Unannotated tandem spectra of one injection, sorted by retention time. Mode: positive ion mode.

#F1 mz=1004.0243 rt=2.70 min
84.0792  74,
299.9236  51,
333.3286  92,
335.9487  51,
378.8083  87,
385.8009  71,
387.9027  90,
487.8667  62,
538.7878  80,
562.8483  62,
565.9525  83,
594.1196  94,
655.9659  80,
669.9888  80,
709.8571  53,
743.2540  64,
761.7794  57,
787.9519  53,
826.6517  64,
838.8104  62,
862.4800  83,
873.0283  67,
881.9476  55,
943.8843  67,
943.9842  1000,
944.9719  94,
946.0050  69,
993.1623  51

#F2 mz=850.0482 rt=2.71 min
104.1099  35,
115.0365  21,
199.0018  26,
227.9255  27,
245.9343  71,
248.9173  50,
264.9354  25,
266.9265  22,
299.9267  43,
317.9326  23,
327.9603  25,
332.0925  22,
340.9175  28,
431.9490  32,
436.7686  22,
436.9403  32,
543.9536  22,
551.9089  22,
655.9753  28,
675.9686  80,
676.0126  29,
676.9939  28,
693.9868  54,
701.9410  23,
730.4213  22,
808.0016  1000,
809.0112  193,
810.0143  72

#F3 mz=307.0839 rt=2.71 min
76.0230  179,
76.0406  145,
83.0215  175,
83.0864  124,
84.0462  530,
128.9870  124,
130.0479  1000,
136.9723  150,
157.0629  111,
174.8827  137,
177.0339  167,
187.0355  128,
203.0293  158,
211.0005  179,
214.9238  103,
219.0124  162,
223.0085  256,
224.1186  158,
231.0403  150,
234.8900  111,
235.0213  150,
237.0032  120,
263.1004  171,
276.0663  380,
276.8856  137,
284.9319  120,
289.2687  150,
291.0695  141

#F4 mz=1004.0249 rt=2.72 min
84.9594  276,
274.9248  159,
321.9315  114,
339.1089  146,
385.2376  118,
407.9695  114,
413.9431  85,
513.4141  89,
548.3376  114,
634.8112  138,
668.3658  85,
669.2371  110,
688.3362  110,
700.9491  150,
701.6129  118,
733.7089  85,
790.0175  130,
867.9542  81,
881.9467  69,
922.0071  77,
922.0486  94,
943.8795  85,
943.9933  1000,
944.1123  106,
944.9802  695,
945.0378  106,
946.0195  85,
951.1730  69

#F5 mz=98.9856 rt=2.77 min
80.9740  118,
80.9909  72,
83.0841  58,
87.0057  162,
88.0239  78,
98.9851  1000

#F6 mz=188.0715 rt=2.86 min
84.9600  105,
90.9486  123,
100.9332  84,
105.9343  84,
117.0686  99,
117.9330  96,
118.0666  268,
118.0956  84,
122.9757  111,
124.9674  142,
125.9612  96,
127.0782  108,
128.9517  307,
128.9873  102,
145.9320  244,
146.0606  497,
146.9597  114,
147.9720  123,
149.0157  111,
151.0058  96,
163.9408  187,
165.1036  90,
171.1036  238,
171.1409  148,
173.0111  99,
181.9522  361,
182.9506  211,
188.0708  1000

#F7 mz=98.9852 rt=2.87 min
77.9989  64,
87.0048  222,
98.9865  1000

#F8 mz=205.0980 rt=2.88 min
85.0309  69,
97.0687  31,
97.1027  31,
115.0335  21,
115.9663  33,
117.0588  21,
118.0630  35,
118.9435  23,
128.9498  27,
130.0636  24,
132.0803  43,
136.9311  21,
142.0690  47,
146.0614  416,
147.0637  49,
158.0789  24,
159.0946  102,
164.0647  29,
169.0893  50,
170.0651  47,
178.0715  23,
181.9507  29,
183.0275  27,
188.0708  1000,
189.0746  46,
200.9902  20

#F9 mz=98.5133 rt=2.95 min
82.9982  276,
88.5225  381,
92.4726  231,
98.5140  1000

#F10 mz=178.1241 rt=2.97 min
84.9585  86,
91.0536  191,
99.0825  99,
100.9925  73,
119.0466  120,
122.0189  80,
128.9496  75,
131.0060  82,
131.9304  69,
132.0064  60,
136.9316  166,
141.9397  82,
149.0134  80,
150.0166  135,
155.9741  32,
156.0570  88,
158.9615  80,
159.9476  49,
167.0305  116,
172.9527  56,
178.1225  1000

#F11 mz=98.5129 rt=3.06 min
82.9980  243,
84.0039  257,
87.0057  1000,
87.8991  236,
87.9593  181,
88.0168  333,
96.0110  430

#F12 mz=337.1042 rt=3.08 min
109.1025  594,
119.0478  438,
123.0432  563,
162.9265  500,
181.0771  531,
191.0310  438,
207.1193  672,
209.0888  406,
214.9726  609,
241.0678  563,
245.0529  609,
247.0565  485,
250.0397  594,
257.0042  500,
258.8795  750,
260.9893  469,
262.0694  516,
279.0005  453,
279.0766  516,
281.0276  578,
285.0744  594,
287.9406  531,
293.0033  797,
293.9666  766,
300.1263  657,
301.8979  1000,
302.8770  703,
320.0442  500

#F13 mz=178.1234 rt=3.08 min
85.0284  67,
91.0524  57,
111.0206  123,
116.9903  81,
128.9539  127,
130.9991  51,
132.0507  75,
136.9292  83,
149.0129  57,
150.0176  145,
155.0682  48,
172.9542  67,
174.0055  49,
178.1225  1000

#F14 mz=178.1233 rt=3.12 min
80.9958  105,
87.0433  87,
97.0578  64,
98.9751  82,
99.0004  43,
110.0106  110,
117.9340  74,
118.9198  54,
119.0500  278,
126.0441  110,
128.9854  84,
131.0028  204,
131.0379  89,
135.9479  77,
136.9306  184,
137.0172  77,
139.0767  97,
141.9631  66,
149.0132  324,
149.0398  163,
156.0572  99,
157.0253  82,
158.9592  69,
167.0221  66,
178.1237  1000

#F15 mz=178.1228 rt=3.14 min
84.9611  171,
86.9655  106,
88.0103  49,
91.0584  159,
98.9884  127,
101.0573  118,
110.9750  127,
112.9906  118,
117.0379  135,
119.0529  171,
120.0370  180,
122.0242  180,
128.9472  188,
131.0038  78,
131.0704  176,
131.9755  135,
132.0038  310,
136.9329  192,
149.0095  531,
150.0172  437,
167.0226  167,
172.9832  90,
178.1249  1000

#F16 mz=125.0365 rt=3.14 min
84.9609  1000,
90.0335  33,
97.9922  41,
102.9732  121,
108.0316  36,
112.9692  24,
115.0329  34,
116.0041  24,
120.9776  27,
121.0328  24,
123.0536  24

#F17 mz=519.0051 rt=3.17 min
122.0728  185,
163.0063  171,
180.9257  166,
201.0073  171,
212.0706  171,
223.9156  166,
240.8512  195,
259.9838  239,
271.9802  190,
278.9911  234,
300.0241  268,
321.9310  166,
324.1788  239,
346.9716  205,
364.9969  215,
370.3501  190,
378.9940  185,
380.9285  215,
396.8914  302,
400.2877  259,
442.5063  185,
446.0384  171,
480.4840  200,
488.4949  205,
490.3228  200,
498.4934  380,
507.5023  1000,
516.5003  254

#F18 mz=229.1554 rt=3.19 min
86.0981  327,
100.9337  106,
116.0703  1000,
117.9334  102,
122.0670  109,
124.0504  211,
128.9551  461,
131.0038  172,
136.9273  109,
137.9237  85,
138.0446  127,
145.9268  144,
145.9924  92,
153.0218  106,
154.9427  102,
158.9379  95,
163.9453  229,
181.9557  148,
182.0817  141,
183.0842  113,
186.9579  134,
203.9896  102,
204.9675  377,
209.0116  130,
219.0604  109,
219.9593  141,
220.0080  134,
229.1552  359

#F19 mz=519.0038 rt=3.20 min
99.0806  286,
193.9473  165,
203.0780  190,
218.0804  177,
227.9282  157,
232.0550  145,
248.9995  173,
266.9254  169,
296.9631  149,
311.1235  161,
321.9389  177,
323.0362  173,
325.9723  185,
335.4064  194,
342.8392  145,
343.0381  149,
360.3220  161,
377.8970  149,
417.0380  177,
451.9834  198,
458.8621  194,
467.0351  161,
497.4896  145,
498.4916  959,
498.9963  214,
507.4984  1000,
507.9959  254,
508.4913  157

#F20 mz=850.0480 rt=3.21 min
104.1075  80,
134.9911  49,
227.9287  55,
240.9724  49,
246.9236  47,
247.9307  55,
248.9101  51,
287.9994  47,
299.9298  95,
325.9295  51,
355.9599  72,
439.9907  70,
444.0103  75,
463.7810  69,
486.7940  62,
491.8854  47,
510.8764  57,
534.6277  50,
569.9608  51,
619.4666  61,
622.0540  51,
638.8816  87,
661.7884  50,
675.9804  50,
677.9810  57,
808.0013  1000,
809.0041  126,
850.0485  119

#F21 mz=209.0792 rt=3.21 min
76.9236  89,
82.0253  74,
84.9628  187,
97.9921  95,
98.0124  104,
100.9896  74,
112.1225  49,
125.9850  393,
127.9827  129,
130.9826  104,
131.0048  74,
131.0517  132,
140.0002  150,
148.0299  114,
149.0374  126,
149.0994  166,
171.9718  114,
183.0394  98,
187.0379  107,
187.0917  34,
188.9212  83,
190.0353  58,
209.0806  1000

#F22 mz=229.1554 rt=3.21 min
86.0971  575,
97.9913  90,
104.9819  81,
116.0717  1000,
117.0770  132,
120.0665  79,
131.0866  81,
141.9931  88,
149.0201  81,
158.0196  81,
163.9518  117,
166.0488  79,
170.0803  117,
171.0329  235,
171.0690  83,
180.0669  203,
181.9535  88,
182.0939  103,
182.9669  103,
184.1195  88,
186.9574  203,
195.1298  96,
198.0774  85,
198.9636  92,
199.0801  83,
221.0346  81,
225.0337  85,
229.1571  756

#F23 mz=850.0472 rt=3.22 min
165.9426  46,
197.9951  51,
227.9265  51,
228.9095  56,
236.9554  65,
248.0051  43,
267.9056  48,
283.9200  57,
287.9978  64,
337.0554  51,
339.9369  52,
340.9218  47,
359.9448  59,
380.0112  62,
382.3564  61,
416.3705  75,
453.7744  60,
460.3477  50,
648.4176  48,
675.9658  55,
677.3616  52,
696.0014  47,
722.0026  50,
760.2062  59,
807.9979  1000,
809.0104  227,
810.0693  51,
850.0478  121

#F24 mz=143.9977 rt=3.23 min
76.9271  96,
81.0466  107,
84.9613  1000,
99.9543  72,
102.9689  86,
104.0112  124,
111.0292  182,
114.0452  137,
116.9707  65,
120.0243  127,
121.9642  296,
124.9897  113,
125.0447  103,
125.0616  110,
125.9886  172,
127.0370  58,
129.0393  113,
131.9591  113,
133.9783  131,
134.0418  76,
134.9898  58

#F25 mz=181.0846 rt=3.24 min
84.9656  35,
85.0854  37,
93.0201  34,
95.0893  36,
97.9686  106,
98.9854  29,
106.9636  37,
113.9659  121,
119.0713  25,
123.0426  182,
131.0002  30,
133.0627  38,
134.0603  54,
135.0160  20,
135.0687  74,
136.9348  37,
139.9640  49,
141.9588  79,
148.1180  34,
149.0192  36,
151.0727  30,
154.1458  48,
157.9346  30,
157.9707  40,
159.9688  76,
165.0858  33,
177.9813  24,
181.0840  1000

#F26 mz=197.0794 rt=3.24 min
84.9622  153,
87.9857  140,
98.9835  114,
101.0259  169,
113.0385  147,
115.0854  186,
117.0459  114,
123.0426  260,
137.0564  140,
138.0578  114,
143.0677  107,
144.9580  124,
149.9920  218,
153.0511  137,
154.9421  208,
156.9501  130,
158.9817  114,
164.0359  121,
164.0725  130,
166.0583  114,
167.0228  107,
169.1006  107,
170.9658  114,
174.9754  156,
187.1068  173,
189.0387  111,
191.0118  114,
197.0795  1000

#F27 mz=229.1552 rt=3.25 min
84.0437  98,
86.0977  335,
97.9731  90,
115.0899  110,
116.0716  893,
117.0670  105,
128.0116  98,
128.9838  95,
132.0449  117,
134.0305  100,
135.9414  90,
141.9640  108,
145.9293  357,
146.9643  93,
154.9398  110,
163.9413  127,
172.9543  139,
175.0479  135,
178.0385  122,
178.0612  144,
180.0059  100,
181.9535  301,
196.0521  117,
197.0170  93,
204.9675  117,
213.0636  132,
213.1123  93,
229.1543  1000

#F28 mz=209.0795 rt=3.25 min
81.0368  64,
84.9636  118,
97.9829  60,
98.9741  56,
105.0712  78,
111.0179  64,
120.0265  58,
125.9889  200,
139.0416  96,
149.0155  58,
154.9425  64,
158.9960  106,
162.0101  166,
163.0114  66,
163.0400  70,
167.0114  60,
177.1326  88,
182.1372  78,
183.0223  104,
184.9329  76,
184.9905  64,
186.9920  62,
187.0416  132,
191.1075  60,
194.9421  66,
195.0708  74,
196.0480  70,
209.0810  1000

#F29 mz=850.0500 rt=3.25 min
216.9523  63,
225.9299  45,
227.0910  66,
227.9313  81,
228.9123  73,
236.1069  41,
245.9445  55,
310.1328  44,
315.1520  39,
319.9321  51,
410.3462  45,
439.0075  39,
451.9470  55,
471.9585  58,
477.9863  40,
486.8162  52,
523.9578  63,
583.9720  46,
613.9943  43,
618.9421  39,
636.5319  40,
655.9861  71,
660.8192  41,
663.0300  40,
675.9869  113,
701.3475  39,
808.0036  1000,
809.0023  177

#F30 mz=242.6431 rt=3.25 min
82.0279  266,
84.0819  769,
88.0366  238,
107.0882  224,
111.0475  210,
134.0464  650,
135.1182  203,
136.9311  259,
139.0096  294,
141.1314  308,
151.0402  294,
169.0142  273,
175.0257  378,
181.0862  245,
183.0331  259,
185.1306  301,
186.0675  210,
194.0789  287,
195.1537  469,
202.9864  329,
205.0809  308,
208.9642  231,
219.9818  245,
227.0721  287,
231.0529  252,
234.1324  531,
240.1705  1000,
241.1104  322

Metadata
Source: Mus musculus
MS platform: maXis 4G
Dose: undiluted
Material: portal vein blood plasma
Setting: germ-free
Extract: methanol
Title: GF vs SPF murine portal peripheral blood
